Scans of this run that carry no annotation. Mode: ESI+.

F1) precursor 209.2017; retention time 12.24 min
83.1142 [2];
111.0872 [2];
113.0328 [4];
123.0662 [3];
124.0979 [5];
125.0121 [3];
139.1027 [21];
149.0166 [47];
151.1461 [9];
153.1976 [12];
163.2063 [14];
165.2007 [4];
167.1733 [35];
168.0048 [4];
173.1729 [5];
177.0498 [4];
181.1602 [6];
191.0639 [100];
192.2310 [12];
209.2025 [70]

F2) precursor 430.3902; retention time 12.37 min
156.1545 [5];
174.1358 [46];
297.2635 [100];
298.2694 [3];
311.3198 [7];
320.9767 [2];
412.2965 [12];
413.2241 [8]

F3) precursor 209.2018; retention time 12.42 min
125.1392 [3];
135.0627 [8];
137.1288 [5];
148.9979 [47];
151.1767 [7];
152.1915 [17];
153.1425 [14];
163.0798 [11];
167.0755 [43];
177.2023 [3];
181.1508 [8];
182.2221 [35];
183.1812 [3];
190.1434 [2];
191.0674 [100]

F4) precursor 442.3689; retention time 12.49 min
141.0522 [7];
232.2151 [8];
237.0779 [7];
270.1299 [8];
312.2558 [12];
313.1573 [19];
316.3711 [12];
330.3112 [8];
354.3161 [9];
355.1648 [8];
357.1298 [70];
357.9856 [11];
360.9912 [7];
367.0366 [8];
368.1010 [22];
369.2072 [39];
379.3306 [12];
382.1308 [54];
383.0649 [32];
384.1972 [34];
385.3125 [27];
399.1999 [15];
401.3917 [11];
407.2530 [28];
410.2619 [9];
424.1698 [70];
425.1954 [100];
434.4607 [8]

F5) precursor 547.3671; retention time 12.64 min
210.2260 [7];
305.2448 [3];
319.1311 [4];
323.0316 [3];
341.1714 [4];
342.9476 [4];
357.1041 [3];
397.1276 [5];
417.2241 [11];
419.3428 [3];
459.2177 [10];
462.0061 [6];
462.9790 [4];
472.9817 [8];
475.3015 [5];
487.0326 [27];
488.4302 [4];
489.3026 [13];
501.4807 [5];
503.2163 [12];
510.6542 [4];
511.4967 [10];
512.3603 [3];
515.4626 [6];
529.1884 [73];
530.3087 [76];
538.2158 [4];
547.3649 [100]

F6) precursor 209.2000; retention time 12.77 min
124.1533 [8];
133.1314 [3];
135.1619 [4];
138.1366 [2];
139.1175 [17];
149.0992 [37];
151.1821 [14];
152.1757 [20];
153.1165 [10];
163.2139 [7];
166.1677 [4];
167.1331 [33];
177.2056 [5];
181.1355 [5];
191.0922 [100];
192.2305 [15]

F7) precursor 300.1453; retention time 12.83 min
124.1614 [4];
170.0293 [5];
215.1905 [6];
240.0590 [13];
241.0301 [7];
242.2227 [7];
254.2708 [8];
255.2106 [6];
265.1710 [5];
272.1862 [5];
282.1751 [38];
283.1743 [100]

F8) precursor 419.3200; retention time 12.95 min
99.1315 [4];
113.1237 [9];
127.1077 [80];
141.1037 [11];
149.0313 [9];
167.0948 [3];
261.1136 [18];
271.0371 [2];
275.1122 [100];
279.1476 [6];
289.0988 [12];
293.1693 [43];
307.2384 [5];
345.2346 [3];
359.2222 [5];
361.1915 [4];
363.2112 [3];
373.3862 [2];
383.3696 [2];
401.3410 [16];
402.2709 [6]

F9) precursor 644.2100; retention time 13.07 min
222.9983 [10];
224.1280 [3];
225.0575 [7];
355.1425 [4];
356.2975 [5];
357.1242 [14];
371.2289 [19];
372.1987 [9];
373.1758 [21];
446.1254 [5];
447.1822 [19];
459.2725 [8];
487.3023 [2];
514.3144 [4];
558.9023 [4];
568.5840 [3];
584.3083 [3];
586.0392 [3];
588.4333 [2];
593.8042 [9];
595.1144 [100];
599.8172 [2];
601.8679 [4];
608.4328 [3];
609.2364 [21];
626.5209 [8];
627.5591 [30];
635.6747 [3]

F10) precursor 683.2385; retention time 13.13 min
309.2770 [20];
357.0167 [19];
365.1827 [19];
381.1397 [21];
411.2873 [16];
437.3059 [34];
443.4632 [19];
509.1162 [23];
551.3461 [19];
553.3755 [22];
595.3873 [40];
598.0549 [52];
599.0623 [26];
601.4010 [15];
609.4304 [24];
620.5673 [15];
623.1628 [100];
625.1254 [77];
626.0223 [18];
627.4186 [90];
637.4080 [16];
639.2711 [38];
647.3548 [29];
664.7531 [36];
665.3967 [81];
666.4595 [30];
674.4465 [55];
675.1302 [17]

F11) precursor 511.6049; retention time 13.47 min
209.2231 [9];
223.1030 [9];
253.2271 [16];
267.1003 [25];
309.2163 [10];
311.2543 [31];
325.2731 [20];
337.2004 [10];
339.1862 [17];
349.2512 [12];
351.2839 [13];
381.3242 [21];
397.2908 [10];
411.2654 [11];
423.0457 [20];
427.0588 [18];
437.3487 [22];
451.3145 [68];
452.3769 [18];
453.3287 [62];
454.2445 [14];
465.3465 [11];
467.1064 [22];
468.0122 [10];
493.3101 [100];
494.5076 [59];
495.4185 [9];
503.0291 [26]

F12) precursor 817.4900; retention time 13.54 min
265.0181 [2];
282.9744 [100];
535.4805 [28];
547.2391 [3];
557.4551 [28];
575.4958 [5];
799.4999 [3]

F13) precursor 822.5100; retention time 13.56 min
270.1612 [4];
325.1999 [6];
368.1569 [24];
382.1339 [11];
386.1425 [16];
548.3729 [2];
586.3362 [100];
588.3705 [6];
601.3835 [3];
604.3384 [57];
765.4921 [5];
766.5090 [39]

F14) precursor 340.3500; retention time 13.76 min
95.1147 [3];
97.1092 [3];
111.0571 [4];
114.0638 [3];
137.0572 [3];
150.1950 [3];
156.2005 [3];
164.1894 [4];
178.1751 [2];
192.2113 [3];
195.2500 [2];
199.2287 [5];
213.2710 [3];
228.1703 [2];
240.2481 [2];
241.2676 [5];
255.3110 [4];
269.2950 [5];
270.2787 [3];
283.2666 [4];
284.2446 [4];
304.3220 [49];
305.3178 [51];
322.3538 [92];
323.3531 [100]

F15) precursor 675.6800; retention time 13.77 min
184.0739 [100];
185.0774 [30];
186.0781 [12];
338.3444 [3]

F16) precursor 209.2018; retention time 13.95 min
113.0484 [6];
124.1509 [7];
135.1418 [8];
139.1582 [20];
149.0180 [39];
151.1866 [12];
163.2089 [8];
167.0491 [43];
173.0087 [2];
177.0639 [2];
181.2154 [7];
191.0997 [100];
192.1907 [10]

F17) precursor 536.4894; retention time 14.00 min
133.0863 [99];
151.0969 [12];
177.1125 [22];
195.1232 [12];
221.1392 [2];
239.1496 [100];
379.3060 [4];
536.4821 [2]

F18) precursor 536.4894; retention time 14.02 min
133.0629 [5];
239.0759 [37];
273.2415 [3];
379.2812 [100];
518.3169 [3];
519.3925 [43]

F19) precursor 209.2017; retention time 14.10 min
99.1184 [3];
100.1378 [9];
109.0381 [4];
113.1377 [5];
124.0507 [11];
125.0415 [5];
135.1232 [9];
139.1392 [20];
149.0857 [42];
151.1593 [10];
153.1185 [9];
163.1812 [12];
165.1744 [3];
166.1780 [4];
167.1705 [37];
167.9778 [3];
177.1429 [3];
182.1848 [49];
191.0645 [100];
192.1897 [16]

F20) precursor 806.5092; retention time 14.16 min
241.1604 [2];
370.1570 [12];
588.3262 [26];
589.0125 [1];
806.5162 [100]

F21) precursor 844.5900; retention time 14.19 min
179.0255 [8];
292.9463 [8];
348.1627 [9];
369.1986 [12];
406.0973 [7];
408.4250 [12];
421.0739 [10];
432.3312 [7];
540.0892 [10];
563.2993 [13];
582.1275 [17];
625.5975 [30];
626.2872 [100];
644.3055 [30];
656.5508 [9];
686.5194 [8];
716.7231 [7];
732.4082 [16];
759.4253 [20];
760.4702 [24];
774.1085 [15];
786.2793 [7];
788.4934 [69];
800.8442 [22];
802.8226 [9];
814.1969 [11];
826.5045 [28];
827.2923 [8]

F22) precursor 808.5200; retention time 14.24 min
152.0073 [8];
153.0111 [1];
219.1751 [4];
220.1785 [3];
221.1819 [1];
241.1572 [4];
242.1607 [3];
370.1752 [15];
371.1784 [15];
372.1808 [5];
588.3433 [3];
589.3461 [11];
590.3491 [9];
808.5167 [100]

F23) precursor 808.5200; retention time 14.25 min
241.1227 [6];
242.1581 [5];
370.1642 [40];
371.1682 [35];
372.1509 [12];
588.3665 [36];
589.3456 [100];
590.3126 [62]

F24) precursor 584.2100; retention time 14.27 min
163.0605 [2];
237.0803 [100];
238.0808 [34];
239.0769 [55];
311.0988 [6];
312.0996 [3];
313.0967 [6]

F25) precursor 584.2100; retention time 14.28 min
237.0514 [15];
238.0479 [6];
239.0670 [10];
373.0956 [4];
534.2807 [8];
535.1284 [100]

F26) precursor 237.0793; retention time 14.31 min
104.0822 [51];
109.1278 [6];
121.1380 [3];
123.1113 [4];
125.1315 [3];
137.0495 [3];
139.1731 [3];
140.1609 [3];
149.0946 [3];
150.9370 [3];
159.0803 [8];
161.2006 [4];
177.1863 [18];
179.1904 [21];
191.1503 [10];
196.0137 [2];
201.2215 [8];
205.1223 [3];
207.2292 [2];
209.0725 [6];
219.1740 [100];
220.0919 [10]

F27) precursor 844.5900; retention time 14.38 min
219.2443 [21];
253.0916 [15];
348.2319 [16];
408.2658 [100];
464.1281 [16];
484.2951 [15];
502.1953 [15];
626.2647 [15];
644.4589 [19];
695.1236 [38];
698.9630 [16];
714.3865 [24];
718.2614 [19];
726.1411 [15];
744.3278 [14];
759.2398 [43];
760.1817 [30];
782.6728 [35];
783.9965 [15];
784.8499 [27];
785.8203 [20];
786.7437 [27];
787.4648 [24];
800.9134 [14];
809.6050 [19];
825.9658 [32];
826.6428 [81];
827.7341 [14]

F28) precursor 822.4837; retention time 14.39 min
219.1932 [2];
241.2289 [4];
269.2927 [4];
370.2062 [3];
371.1263 [4];
386.2511 [6];
399.3522 [10];
427.3501 [10];
430.3118 [3];
455.4294 [10];
518.4386 [3];
548.3613 [3];
577.5179 [7];
588.5404 [6];
604.3586 [100];
605.6786 [3];
737.5838 [2];
740.2601 [3];
760.1697 [3];
762.4762 [8];
764.8924 [5];
766.5873 [49];
773.2587 [2];
794.6683 [27];
804.5067 [7];
805.5638 [9];
813.7157 [3]

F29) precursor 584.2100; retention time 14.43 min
237.0802 [100];
238.0808 [29];
239.0767 [54];
311.0988 [5];
313.0969 [7]

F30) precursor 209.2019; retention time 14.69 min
113.0924 [4];
133.0417 [3];
138.1494 [2];
139.1255 [26];
149.0905 [42];
151.0652 [12];
152.1157 [19];
153.1326 [12];
167.0432 [26];
173.2140 [2];
177.1196 [4];
182.2043 [40];
191.1827 [100];
192.1637 [12];
209.2024 [68]

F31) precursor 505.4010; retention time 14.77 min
303.1252 [4];
319.3014 [4];
329.1353 [6];
345.2445 [7];
347.2582 [4];
365.3210 [5];
373.2816 [5];
375.1481 [5];
385.1549 [7];
387.1740 [5];
405.2729 [7];
407.1752 [4];
417.2909 [6];
420.2283 [7];
420.9117 [11];
432.9967 [6];
444.9767 [27];
446.1036 [9];
447.1782 [28];
448.1073 [6];
459.3140 [7];
461.0986 [11];
469.2301 [8];
470.3031 [7];
487.2534 [66];
488.2358 [35];
496.9485 [100];
497.8198 [7]

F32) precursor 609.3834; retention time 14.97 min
269.1546 [14];
363.0894 [14];
367.2020 [10];
419.2131 [84];
451.0114 [11];
461.3090 [12];
463.3408 [9];
475.1328 [100];
477.1682 [10];
479.2659 [23];
509.1131 [10];
515.2975 [8];
520.9015 [9];
524.1160 [12];
535.2597 [14];
547.0228 [17];
548.1548 [9];
549.2177 [63];
550.5884 [13];
551.3431 [41];
553.2513 [25];
555.4659 [14];
565.2671 [13];
573.3999 [14];
579.3524 [11];
590.6385 [11];
591.4327 [79];
592.4869 [33]

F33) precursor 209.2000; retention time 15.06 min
100.1334 [11];
111.0247 [2];
113.0824 [4];
121.0721 [3];
125.1294 [2];
133.1171 [4];
135.1321 [4];
139.1416 [23];
149.0236 [57];
151.1422 [8];
152.1082 [22];
163.2010 [7];
166.1205 [9];
167.0908 [38];
168.0555 [2];
173.2195 [4];
177.0810 [4];
179.1395 [3];
191.0812 [100];
192.2199 [9]

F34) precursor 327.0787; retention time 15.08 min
89.0776 [9];
123.1107 [15];
133.0637 [49];
136.9853 [6];
151.1221 [6];
153.0466 [7];
165.1579 [8];
177.1679 [20];
181.0746 [8];
197.0440 [13];
209.2475 [8];
211.1946 [10];
215.1391 [11];
221.1166 [21];
239.1747 [21];
251.0120 [35];
253.1491 [18];
265.2459 [7];
267.0216 [32];
268.1024 [6];
269.1382 [17];
281.2825 [9];
285.2000 [7];
291.1526 [13];
295.1443 [8];
308.1314 [13];
309.2092 [100];
310.2418 [9]

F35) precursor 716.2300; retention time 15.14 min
93.9465 [2];
133.0866 [3];
177.1068 [3];
206.1607 [2];
208.9032 [3];
221.0859 [4];
223.0644 [7];
237.0798 [51];
247.2206 [2];
266.9991 [4];
269.9670 [2];
281.0514 [17];
285.0097 [9];
297.0841 [5];
299.0619 [10];
338.1032 [3];
341.0186 [42];
355.0704 [100];
359.0298 [25];
359.3033 [2];
371.1025 [10];
415.0400 [3];
429.0898 [33];
469.3301 [3];
474.8563 [3];
488.9172 [2];
567.7858 [3];
684.8445 [3]

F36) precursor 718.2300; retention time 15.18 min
184.0466 [9];
296.8946 [5];
299.0985 [5];
355.1446 [8];
356.0912 [5];
357.1667 [12];
371.1259 [15];
373.0757 [15];
429.1390 [12];
430.0994 [12];
431.0965 [33];
445.1716 [11];
446.1895 [9];
447.0741 [23];
469.3932 [7];
521.1420 [5];
633.2803 [12];
651.5900 [4];
652.9758 [12];
657.9489 [12];
659.2184 [7];
668.3335 [29];
669.1287 [100];
674.1625 [5];
683.1734 [49];
700.2429 [25];
701.3850 [16];
710.4340 [5]

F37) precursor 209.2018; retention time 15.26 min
69.0514 [4];
99.0327 [3];
113.1474 [4];
121.0366 [6];
123.1157 [3];
124.0510 [8];
125.0492 [5];
135.0666 [5];
149.0472 [60];
151.1378 [17];
152.1659 [30];
163.1882 [14];
165.1051 [3];
167.0894 [46];
168.1386 [3];
173.1986 [7];
181.1717 [10];
182.1680 [43];
191.0835 [100];
192.0637 [17]

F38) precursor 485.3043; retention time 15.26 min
123.0421 [64];
137.0579 [49];
154.1225 [38];
164.9213 [100];
181.0825 [82];
195.1002 [85];
209.0795 [44];
212.0519 [38];
220.9143 [38];
223.0942 [71];
253.1410 [51];
256.2626 [79];
258.1831 [34];
325.1659 [52];
329.1747 [85];
344.1907 [49];
346.0637 [33];
353.1922 [86];
397.1891 [43]

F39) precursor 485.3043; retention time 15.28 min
181.1356 [11];
193.1217 [12];
209.1873 [13];
239.2235 [12];
283.2875 [11];
297.1517 [12];
329.2148 [12];
337.1779 [12];
339.2412 [11];
353.2918 [23];
355.1605 [23];
357.1315 [11];
359.1341 [17];
365.2284 [18];
381.1033 [11];
385.2241 [12];
397.2482 [34];
400.9727 [14];
408.4524 [12];
411.1929 [13];
425.0439 [100];
426.2723 [16];
427.0932 [36];
441.0181 [14];
467.2829 [99];
468.3551 [49];
475.7907 [11];
476.8615 [17]

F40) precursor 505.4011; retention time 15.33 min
211.1680 [6];
231.2581 [7];
232.1889 [4];
276.1947 [4];
333.2838 [7];
345.9169 [4];
363.2967 [4];
367.0677 [8];
379.9219 [5];
401.1896 [6];
402.1090 [4];
408.4852 [4];
415.2072 [6];
417.2813 [12];
419.7498 [4];
421.0515 [9];
423.6585 [6];
440.9338 [5];
445.0937 [20];
446.0002 [20];
447.1584 [13];
460.9606 [17];
469.3760 [5];
470.4268 [10];
477.0529 [5];
487.4081 [35];
488.4423 [38];
497.1454 [100]

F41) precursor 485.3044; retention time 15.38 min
118.8769 [40];
123.0420 [62];
133.0867 [47];
157.1691 [35];
164.9207 [65];
181.0833 [100];
195.1006 [98];
197.2190 [32];
209.0802 [46];
223.0958 [50];
237.1452 [46];
239.1286 [52];
253.1428 [70];
255.1203 [43];
256.2655 [55];
282.0939 [40];
325.1655 [38];
329.1754 [75];
332.6637 [46];
353.1934 [80];
364.8517 [38];
372.7704 [35];
396.4466 [38];
425.1779 [56];
453.1532 [33];
471.0751 [41]

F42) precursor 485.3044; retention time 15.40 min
295.2209 [10];
297.1486 [28];
311.2248 [13];
313.1625 [16];
329.0696 [11];
353.2156 [30];
355.1071 [12];
359.2112 [16];
370.7554 [9];
397.1100 [32];
399.8591 [14];
400.9737 [12];
409.2540 [9];
411.2745 [23];
413.1563 [9];
423.0868 [9];
424.3744 [10];
425.1286 [71];
426.1770 [11];
427.2189 [35];
429.2416 [17];
441.1645 [15];
443.1244 [13];
449.1813 [15];
467.3203 [100];
468.3925 [43];
476.1162 [24];
476.8763 [18]

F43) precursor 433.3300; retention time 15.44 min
85.1126 [31];
99.0811 [17];
127.0802 [61];
141.0745 [75];
148.9897 [22];
211.0674 [2];
275.0975 [95];
289.0735 [100];
293.0764 [24];
307.1930 [20];
320.8221 [5];
323.0081 [5];
345.1573 [3];
373.0512 [7];
375.1104 [3];
389.0655 [3];
397.2174 [2];
398.3009 [3];
415.2712 [17];
416.2742 [18]

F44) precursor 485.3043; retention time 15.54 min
100.0154 [29];
123.0427 [48];
154.8718 [27];
164.9213 [48];
179.8140 [26];
181.0838 [78];
183.0655 [34];
195.1002 [43];
214.8283 [30];
225.9773 [28];
235.1290 [43];
239.0929 [31];
240.7591 [28];
253.1398 [52];
255.1209 [40];
256.2662 [49];
280.1248 [24];
293.1094 [32];
295.8943 [29];
297.1301 [31];
329.1753 [91];
330.1788 [86];
344.1928 [67];
353.1929 [70];
381.4431 [31];
402.3824 [32];
425.1797 [100];
425.2478 [30]

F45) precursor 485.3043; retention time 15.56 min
195.2097 [13];
241.0952 [11];
253.1810 [15];
291.1599 [14];
295.1168 [12];
297.0893 [22];
309.2594 [12];
353.0214 [18];
355.2339 [45];
359.2409 [21];
367.1918 [13];
369.9962 [11];
397.3057 [23];
401.1267 [15];
402.9909 [13];
411.3043 [25];
425.2464 [62];
426.3733 [15];
427.1975 [41];
439.4842 [11];
441.1347 [33];
443.2697 [20];
449.1892 [14];
450.2307 [18];
453.3161 [12];
467.2999 [100];
468.2699 [43];
476.7207 [27]

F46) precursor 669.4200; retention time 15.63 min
339.1478 [11];
357.1991 [12];
393.3170 [10];
407.3112 [9];
423.3309 [12];
425.1098 [14];
439.1447 [10];
469.3265 [13];
481.3034 [10];
508.8014 [16];
511.1331 [10];
537.2382 [15];
539.3365 [51];
555.4500 [15];
567.3293 [10];
579.4635 [9];
581.3524 [13];
583.8525 [21];
595.2200 [18];
606.3723 [14];
609.3904 [30];
611.3856 [100];
613.3729 [43];
625.2878 [20];
641.1049 [10];
651.3047 [37];
652.4111 [15];
660.3281 [22]

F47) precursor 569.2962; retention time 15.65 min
401.1079 [18];
457.1708 [100];
513.2336 [14]

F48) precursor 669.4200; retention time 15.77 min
222.8937 [20];
367.3529 [17];
369.3101 [19];
423.1557 [18];
469.3298 [16];
483.4147 [15];
509.2050 [15];
537.3151 [14];
539.3492 [19];
551.0298 [15];
571.5615 [24];
581.1364 [31];
583.8402 [20];
584.9155 [24];
587.2236 [23];
588.1036 [17];
593.3741 [23];
597.4992 [16];
609.2470 [62];
610.2335 [18];
611.3345 [96];
613.1112 [48];
625.1934 [14];
638.3980 [18];
639.1476 [15];
650.6933 [42];
651.3922 [100];
652.3367 [17]

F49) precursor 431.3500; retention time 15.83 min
151.0724 [7];
163.1679 [5];
165.1549 [41];
166.1886 [23];
167.0810 [100];
177.0993 [5];
181.1310 [7];
191.1801 [7];
193.1203 [6];
203.1927 [5];
205.1290 [7];
206.1555 [8];
207.1693 [29];
209.0890 [7];
217.2031 [7];
221.1539 [16];
235.1717 [6];
291.3255 [10];
305.2794 [6];
311.3034 [6];
321.0098 [7];
375.3278 [6];
395.4623 [6];
403.4216 [43];
412.4924 [7];
413.3984 [76];
414.3152 [5];
431.3537 [47]

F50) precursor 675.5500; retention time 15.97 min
184.0598 [100];
657.5230 [13]

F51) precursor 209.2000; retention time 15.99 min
100.1287 [14];
113.1458 [5];
124.0970 [11];
135.0814 [5];
149.0524 [59];
153.1795 [9];
163.1768 [18];
166.1907 [4];
167.1413 [40];
181.2235 [5];
191.0672 [100];
192.1902 [15]

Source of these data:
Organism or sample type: Homo sapiens
Instrument: LTQ Velos ETD
Clinical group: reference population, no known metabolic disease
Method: LC-MS/MS lipidomics, positive mode
Material: cerebrospinal fluid
Study: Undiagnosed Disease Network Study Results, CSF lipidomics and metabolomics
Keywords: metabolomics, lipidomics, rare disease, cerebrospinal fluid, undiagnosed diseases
